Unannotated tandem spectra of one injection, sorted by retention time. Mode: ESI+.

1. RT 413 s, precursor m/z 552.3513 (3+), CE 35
strong (>30%): 173.4565 177.1113 173.4659 535.4544
medium (5-30%): 1619.8538 209.3899 221.1379 572.2723 339.9848 622.4446 199.1250 265.3549 213.2123 219.8963 230.8399 227.0854 228.4353 140.2433

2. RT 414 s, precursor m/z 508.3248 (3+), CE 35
strong (>30%): 491.4284 133.0852 177.1117 173.4569 1273.4674 173.4639 221.1376 1143.3165 870.6484
medium (5-30%): 274.4070 253.9844 401.5177 376.2306 320.1543 403.8152 189.4616 303.9872 172.5666

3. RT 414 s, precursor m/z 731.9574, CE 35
strong (>30%): 89.0599 133.0863
medium (5-30%): 87.0440 221.1392 177.1124 585.6935 280.1948 264.3258 540.0250 278.2441 101.1230 684.5520

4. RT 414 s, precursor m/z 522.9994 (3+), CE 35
strong (>30%): 133.0852 177.1116 331.8457 173.4635 221.1377 147.3582 1415.1443 147.3483 147.3675 1371.5052
medium (5-30%): 476.3687 1059.9155 147.3762 510.9960 495.6868 361.6641 199.0997 251.2869

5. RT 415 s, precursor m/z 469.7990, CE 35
strong (>30%): 70.0647 133.0855 89.0596 296.1219 129.0661 300.7438 405.8959
medium (5-30%): 301.8867

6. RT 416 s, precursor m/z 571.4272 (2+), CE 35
strong (>30%): 173.4575 133.0853
medium (5-30%): 177.1112 173.4669 740.4620 676.1324 117.0903 207.3311 360.6791 275.8505 277.1737 167.7507 237.9651 209.2023 234.6389 205.1145 133.0546 122.9952

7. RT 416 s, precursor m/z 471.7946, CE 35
strong (>30%): 404.9102 71.0474 71.8832 108.9965

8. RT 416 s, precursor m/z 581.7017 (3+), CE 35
strong (>30%): 173.4635 173.4541
medium (5-30%): 177.1115 381.8816 407.0080 301.7005 632.6757 462.1122 217.9076 250.0071 306.2822 211.4243 160.9111

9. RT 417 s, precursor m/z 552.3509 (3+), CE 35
strong (>30%): 177.1111 173.4566 535.4545 221.1377 1650.8433 823.5938 1569.7974 230.4317 155.0983 512.3196 421.1626 447.3689 146.7950 500.0508 171.1447
medium (5-30%): 152.0963 136.3736

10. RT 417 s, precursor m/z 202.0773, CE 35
strong (>30%): 202.0769
weak (<5%): 102.0909 186.0026 114.9559 82.9740

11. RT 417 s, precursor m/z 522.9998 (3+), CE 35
strong (>30%): 173.4588 133.0853
medium (5-30%): 221.1376 1058.1959 384.5056 265.1625 692.5926 344.0543 320.3713 286.8399 231.2382 177.1121 370.6757 467.3024 156.0628 138.7307 176.1946 133.7374

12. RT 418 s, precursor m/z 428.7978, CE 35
strong (>30%): 351.9737 405.4820 276.2891 98.0270

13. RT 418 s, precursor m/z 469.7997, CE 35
strong (>30%): 70.0649 120.0293 407.7891 89.0596 99.1371 213.7711

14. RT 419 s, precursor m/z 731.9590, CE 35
strong (>30%): 89.0599 133.0864
medium (5-30%): 87.0442 221.1389 177.1126 93.0485 208.0664 658.5490 84.0445

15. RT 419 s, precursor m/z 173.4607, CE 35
strong (>30%): 147.3612 173.4597 147.3509 147.3799 147.3691 147.3320 147.3883 129.3500 100.6693 74.2176 54.2490 58.1288 137.1786 148.7180

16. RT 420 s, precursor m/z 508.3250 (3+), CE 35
strong (>30%): 173.4619 133.0854
medium (5-30%): 491.4287 173.4527 177.1112 628.7070 836.1437 1475.4253 243.1503 359.5849 142.9004 278.2253 217.8051 256.1579 413.5762 263.1879 319.4287 169.6065

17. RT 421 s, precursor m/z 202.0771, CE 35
strong (>30%): 202.0769
weak (<5%): 152.8798 70.0017 52.0153 99.8742

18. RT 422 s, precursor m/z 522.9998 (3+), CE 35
strong (>30%): 133.0852 173.4578 147.3612 177.1114 147.3532 147.3701 147.3439 1542.6147 407.1071 330.8432 221.1372 704.2303 221.5676
medium (5-30%): 147.3351 777.6592 271.9308 324.9640 387.0031

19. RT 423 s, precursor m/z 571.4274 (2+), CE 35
strong (>30%): 133.0852 177.1118 147.3549 173.4568 147.3742 173.4639 147.3646 147.3844 147.3454 147.3359 945.1578 307.1695
medium (5-30%): 261.6443 381.7842 941.7386 441.1863 147.3273 147.3101

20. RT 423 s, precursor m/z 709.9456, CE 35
strong (>30%): 133.0862 89.0599 87.0443
medium (5-30%): 664.4548 177.1122 496.2704 99.0949 406.3760 440.2075 308.2540

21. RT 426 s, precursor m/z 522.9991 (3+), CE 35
strong (>30%): 133.0852 173.4602 177.1114 221.1375
medium (5-30%): 395.8881 861.8465 391.0967 629.1361 436.9410 277.3701 351.5537 488.2878 233.7267 276.0252 242.6612 193.9189

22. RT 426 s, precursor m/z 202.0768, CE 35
strong (>30%): 202.0770
medium (5-30%): 114.9559
weak (<5%): 57.9345 86.0959 68.9304 54.9335 101.0466 101.9767

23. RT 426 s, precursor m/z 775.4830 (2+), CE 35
strong (>30%): 133.0853 147.3581 147.3676 173.4568
medium (5-30%): 147.3401 177.1114 147.3496 487.5974 221.1370 990.3830 1359.2535 659.2000 272.8914 173.5666 573.3820 855.8214 512.2960 903.0219

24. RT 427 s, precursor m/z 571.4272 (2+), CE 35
strong (>30%): 173.4628 133.0852
medium (5-30%): 173.4537 177.1112 690.4667 337.1964 608.1962 194.3747 665.3431 158.1861 508.9052 221.1381 246.2697 353.2149 511.6106 284.8791 209.4282 160.7620

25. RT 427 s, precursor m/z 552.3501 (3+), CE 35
strong (>30%): 535.4548 173.4602 147.3585 177.1111 147.3764 147.3674 147.3500 1393.3594 1159.4696 348.3752 334.2085 236.5158 174.4732 208.5659 258.2348 364.0348 147.3403 147.3848

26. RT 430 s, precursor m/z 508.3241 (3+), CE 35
strong (>30%): 133.0853 177.1111 147.3560 147.3656 491.4276 173.4558 173.4631
medium (5-30%): 836.3249 372.0208 576.0529 294.9553 147.3829 147.3378 1387.2477 147.3463 491.2241 221.1369 147.3732

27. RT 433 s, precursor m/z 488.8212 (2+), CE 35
strong (>30%): 173.4576 731.6276 133.0851
medium (5-30%): 938.8568 338.0699 348.2994 227.2973 275.5461 133.4430 152.8113 175.7910 227.4250 205.7308 191.3743 129.1750 138.7564 97.6960

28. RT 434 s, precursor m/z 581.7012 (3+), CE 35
strong (>30%): 173.4567 173.4658 1254.2239 825.6794
medium (5-30%): 473.6999 1477.3069 248.3180 306.1871 165.0598 149.1062 147.4793

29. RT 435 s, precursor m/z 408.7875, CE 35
strong (>30%): 105.0695 96.9999 165.0444 386.7126 165.0534 241.3010 115.8978 175.8103 349.1340 243.1241 297.0815

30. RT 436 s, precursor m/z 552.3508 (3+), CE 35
strong (>30%): 535.4551 173.4624 177.1114 147.3571 221.1382 147.3659 147.3476 283.1747 147.3749 1213.5167 147.3390 866.5656 546.2783 502.1816 173.4549 279.1332 554.2874 208.4176

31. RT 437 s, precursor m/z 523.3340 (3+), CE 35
strong (>30%): 173.4597 133.0851 147.3538 147.3631 177.1115 147.3450 147.3716 1025.7051 933.0465 247.1353 1477.9469 543.6425 980.0217 546.4515 537.9047 314.3144 155.4093 311.4972

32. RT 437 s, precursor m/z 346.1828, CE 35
strong (>30%): 60.0553
medium (5-30%): 93.0362 304.2298 117.0724 75.0256 242.2304 230.2106 343.1946 324.7584 119.0679 202.0107

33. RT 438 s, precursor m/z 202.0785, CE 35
strong (>30%): 202.0768
weak (<5%): 86.0959 114.9556 72.0804 89.9360 57.9344 128.9328 53.9221

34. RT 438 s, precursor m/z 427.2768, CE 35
strong (>30%): 338.8025 320.7895 417.8866 93.9590 250.8221 425.3096 276.9063 353.2340 104.8989 125.8826 201.1471

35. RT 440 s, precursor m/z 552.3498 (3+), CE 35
strong (>30%): 147.3558 173.4569 535.4579 147.3469 221.1376 147.3745 976.6473 147.3647 537.0950 536.4646 147.3380 173.4641 791.8303 147.3297 568.0984 525.8151 1090.9227 275.7912

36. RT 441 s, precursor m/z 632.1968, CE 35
strong (>30%): 89.0592 133.0856 177.1114 554.9840 344.7784 183.1637
medium (5-30%): 543.7038 174.0648 524.9674 273.0537 157.9853 403.6666

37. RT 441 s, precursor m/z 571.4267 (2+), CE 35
strong (>30%): 173.4595 133.0851 177.1118
medium (5-30%): 463.6592 629.5175 439.2658 624.4343 288.3152 208.7968 339.7941 173.2699 211.9832 166.3120 124.9425 123.9571 127.6411 115.4112 119.0094

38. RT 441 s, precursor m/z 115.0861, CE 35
strong (>30%): 115.0860 97.0754 70.0647
medium (5-30%): 55.0539 56.0492 54.0336 72.0804 87.9789

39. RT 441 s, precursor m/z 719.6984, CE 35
strong (>30%): 89.0599 133.0862 177.1125 87.0441
medium (5-30%): 529.5083 605.9563 85.0225 693.8137 196.8244 442.2902 91.0126 371.8042 98.9542 379.1588 135.9108 89.0739 89.0537

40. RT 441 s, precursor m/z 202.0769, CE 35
strong (>30%): 202.0769
medium (5-30%): 132.9663 86.0960
weak (<5%): 114.9557 72.0805 115.9402 58.0421

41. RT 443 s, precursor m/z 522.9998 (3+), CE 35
strong (>30%): 133.0853 173.4583 147.3572 147.3654 147.3473 177.1117 736.3040 390.4213 171.6846 341.5760
medium (5-30%): 144.3239 185.7945 147.3747 163.0405 170.2753 150.2474 144.1414

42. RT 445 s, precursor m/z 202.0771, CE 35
strong (>30%): 202.0770
medium (5-30%): 114.9557 102.0910
weak (<5%): 73.9294 132.9662 84.0224 67.0512 178.9590 72.0805 55.9673

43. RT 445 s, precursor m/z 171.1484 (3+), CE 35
strong (>30%): 141.0765 173.4638 142.0605
medium (5-30%): 113.0705 86.0596 173.4544 114.0544 173.1025 72.0440 128.0813 97.0279 151.9292 86.5972 446.3227 400.2141 149.0682 244.9863 241.1378

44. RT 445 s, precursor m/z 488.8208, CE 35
strong (>30%): 369.1791 102.1223 308.8621 390.2841 417.4444 226.8873 270.1079 225.1362 97.9384 239.0764

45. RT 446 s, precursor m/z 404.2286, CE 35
strong (>30%): 129.1017 177.1015 205.0054 72.0804 380.7954
medium (5-30%): 221.1778 280.8117 387.4536

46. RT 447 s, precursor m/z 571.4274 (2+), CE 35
strong (>30%): 133.0853 173.4574 689.0756 601.0309 584.7495 361.4635 170.2924 173.4646 175.2169 154.9223 174.5142 157.1201 183.7478 169.7733 153.7100 119.9648 155.0985
medium (5-30%): 120.3766

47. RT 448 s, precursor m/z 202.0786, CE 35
strong (>30%): 202.0770
medium (5-30%): 114.9556
weak (<5%): 102.0908 173.8916

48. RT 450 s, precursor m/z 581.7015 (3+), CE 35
strong (>30%): 215.1383 272.1598 173.4597 147.3630 147.3544 282.2777 155.0809 147.3457 147.3716 1736.2721 834.2410 1626.8854 177.1118 316.2322
medium (5-30%): 351.0163 211.1108 433.8166 226.2622

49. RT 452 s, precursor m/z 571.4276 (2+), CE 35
strong (>30%): 173.4572 133.0851
medium (5-30%): 519.0344 1026.8416 177.1114 535.3937 262.5531 489.5805 353.8350 293.0282 123.1592 178.9562 121.6727 114.5028 107.1525 112.8200 126.9055 119.4233

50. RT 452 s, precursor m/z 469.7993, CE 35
strong (>30%): 70.0647 89.0592 425.7973 133.0856 215.9451 304.1674 230.0548 98.0959 67.9004 69.9436

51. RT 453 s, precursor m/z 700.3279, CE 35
strong (>30%): 89.0598 133.0860 177.1122 87.0441 550.7855 387.8048
medium (5-30%): 199.9495 156.1596 253.8404

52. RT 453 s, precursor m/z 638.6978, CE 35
strong (>30%): 89.0591 330.8435 133.0850 177.1115 616.5264 87.0437 227.1312 521.7419 282.7530
medium (5-30%): 198.0656 519.3304 101.9993 282.7691

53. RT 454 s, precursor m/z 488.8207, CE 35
strong (>30%): 241.9249 150.0511 243.1827 115.9939

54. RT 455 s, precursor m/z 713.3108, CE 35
strong (>30%): 136.0760
medium (5-30%): 223.1085 532.2418 457.2102 447.2269 89.0597 475.2205 182.0813 402.1680 193.0974 429.2150 394.3940 225.1235 251.1030 702.8912 149.8075

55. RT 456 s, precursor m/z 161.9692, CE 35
strong (>30%): 101.1263 51.1459 51.3501 54.7575 77.3544 57.7392 95.7158 50.1229 106.7614 94.6948

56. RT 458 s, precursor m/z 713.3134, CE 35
strong (>30%): 136.0760 89.0597 177.1122 133.0863 355.9171 591.0427 219.0624 618.6772 434.9730 84.0495 530.1516

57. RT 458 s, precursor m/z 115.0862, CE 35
strong (>30%): 70.0648
medium (5-30%): 115.0861

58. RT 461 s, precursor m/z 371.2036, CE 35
strong (>30%): 173.4574 147.3636 147.3541 147.3450 96.8025 188.2968 66.2240 89.4499 147.3342 353.8037 147.3814 91.8391 62.7544 152.8067 327.9724 91.6227 69.6475 147.3719

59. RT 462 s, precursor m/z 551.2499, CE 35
strong (>30%): 136.0749 137.0789 89.0593 239.1013 92.0289 238.9988 133.0847 154.9077 367.8306 276.9805 73.9184 137.9804 118.1582 140.1398

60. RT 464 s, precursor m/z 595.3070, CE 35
strong (>30%): 136.0750 239.1013 457.2100
medium (5-30%): 349.0770 498.7996 565.2059 116.0750 288.2246

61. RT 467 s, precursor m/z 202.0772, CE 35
strong (>30%): 202.0769
medium (5-30%): 173.4633 173.4550
weak (<5%): 93.5512 63.4480 191.5707 103.5561 52.6214 62.0595 68.1669 105.4920 103.9816 172.2836 88.6566 72.8361 59.2949

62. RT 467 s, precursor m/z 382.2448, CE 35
strong (>30%): 129.1016 70.0648 127.0859 155.0811 115.0749 382.2461 143.9467 75.0209 68.0525 74.1069
medium (5-30%): 295.9358 101.9116 319.7720 378.0668 107.1027 99.9246

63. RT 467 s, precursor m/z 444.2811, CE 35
strong (>30%): 72.0805 270.1939 317.1088 94.0522 427.2191 267.9523 354.4183 168.1508

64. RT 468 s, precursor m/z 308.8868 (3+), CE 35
strong (>30%): 257.8758 285.8706 160.1325 173.4629
medium (5-30%): 280.8918 167.8808 545.1233 115.8647 381.2197 315.7638 637.4841 712.0050 857.6015 122.0399 173.6586 133.2358 140.3226 131.7761

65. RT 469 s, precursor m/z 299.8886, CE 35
strong (>30%): 203.1017 70.0648 89.0592 133.0851 86.0598 283.1748 69.9670

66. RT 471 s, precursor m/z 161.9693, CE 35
strong (>30%): 70.8062 99.9775 55.3931 53.9368 96.5437 140.7276 82.6717 132.7478 70.8174 89.6312 58.8701 115.7140 72.0174

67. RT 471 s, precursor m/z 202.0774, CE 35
strong (>30%): 202.0770
weak (<5%): 114.9557 104.0139 136.8936 103.8849

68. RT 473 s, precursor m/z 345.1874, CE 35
strong (>30%): 345.1877 172.1073
medium (5-30%): 333.7547 152.1554 116.9610 67.9432 91.0632 216.1217 70.0649 231.2513 189.0938

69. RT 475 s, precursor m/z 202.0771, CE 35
strong (>30%): 202.0768
weak (<5%): 102.0907 55.9454

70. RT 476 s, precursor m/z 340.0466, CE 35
strong (>30%): 65.9523 64.9727 97.0584 251.0099 148.9001 114.0437

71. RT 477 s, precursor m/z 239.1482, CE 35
strong (>30%): 86.0596 70.0648 127.0860 73.0280 217.8719 57.9937 63.8845

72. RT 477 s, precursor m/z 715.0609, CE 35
strong (>30%): 285.0479 287.0451 179.0413
medium (5-30%): 289.0410 283.0497 338.0513 340.0476 181.0377 561.4160 177.0441 431.4284 578.1592 712.7266 118.9959 562.0098 201.8954 414.9144 124.9194

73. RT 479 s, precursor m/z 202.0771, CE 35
strong (>30%): 202.0770
medium (5-30%): 102.0907
weak (<5%): 116.0014 141.8819

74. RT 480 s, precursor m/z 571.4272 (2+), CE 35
strong (>30%): 173.4624
medium (5-30%): 133.0852 173.4524 1049.6641 316.2977 972.9750 371.9801 230.7376 733.8591 247.8940 139.6746 170.1347 172.2741 171.8885 158.1381 135.5687 123.2060 116.6561

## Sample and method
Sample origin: Homo sapiens
MS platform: Obitrap ID-X Tribrid
Sample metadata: decomposition stage: Skeletonised; method: HILIC, positive ESI, metabolomics; clinical group: deceased body donor; time: 834 days post-mortem; material: tibial bone
Project: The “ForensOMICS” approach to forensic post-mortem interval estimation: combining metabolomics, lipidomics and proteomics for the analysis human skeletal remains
